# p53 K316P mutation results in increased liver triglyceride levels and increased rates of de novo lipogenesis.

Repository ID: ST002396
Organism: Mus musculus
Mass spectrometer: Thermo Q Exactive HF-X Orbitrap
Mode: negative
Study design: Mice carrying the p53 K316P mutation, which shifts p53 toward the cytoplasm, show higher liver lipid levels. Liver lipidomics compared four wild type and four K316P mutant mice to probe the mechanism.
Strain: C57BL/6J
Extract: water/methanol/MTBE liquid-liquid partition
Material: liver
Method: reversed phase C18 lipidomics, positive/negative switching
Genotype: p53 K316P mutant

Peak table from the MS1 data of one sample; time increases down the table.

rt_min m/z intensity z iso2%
10.72 535.5214 1.6e6 - -
10.72 738.5092 1.4e6 - -
10.75 856.6092 3.2e8 1 17
10.75 796.5879 1.0e8 1 13
10.75 1668.2180 1.9e7 1 57
10.75 1642.2027 7.1e6 1 54
10.75 924.5962 3.5e6 1 -
10.75 1586.1540 3.4e6 1 61
10.75 846.5791 1.6e6 - -
10.77 1555.1527 4.0e7 1 18
10.77 774.5459 3.2e7 1 -
10.77 1562.1519 3.2e6 1 44
10.79 742.5409 4.8e8 1 12
10.79 750.5455 4.2e7 1 -
10.79 1486.0871 2.4e7 1 45
10.79 868.6088 1.6e7 1 20
10.79 1510.0863 1.3e7 1 53
10.79 1528.1334 6.4e6 1 60
10.79 808.5879 5.5e6 1 -
10.79 1566.1501 4.7e6 1 -
10.79 1494.0918 3.3e6 - -
10.79 1518.0873 2.9e6 1 82
10.79 742.9221 2.5e6 1 -
10.79 889.5815 2.2e6 1 -
10.79 279.2330 1.9e6 - -
10.79 1496.0997 1.5e6 - -
10.79 1622.1347 1.4e6 - -
10.81 810.5294 1.1e7 1 -
10.81 818.5953 1.1e7 1 -
10.81 758.5720 3.4e6 1 -
10.81 1508.0683 3.0e6 1 -
10.81 1516.1399 2.3e6 1 -
10.81 1532.0663 1.7e6 1 -
10.81 1542.1542 1.6e6 - -
10.81 762.5664 1.5e6 - -
10.83 915.5984 2.1e6 1 -
10.83 777.6124 1.9e6 - -
10.88 790.5976 2.1e7 1 11
10.88 730.5756 8.5e6 1 11
10.88 704.5613 5.8e6 1 13
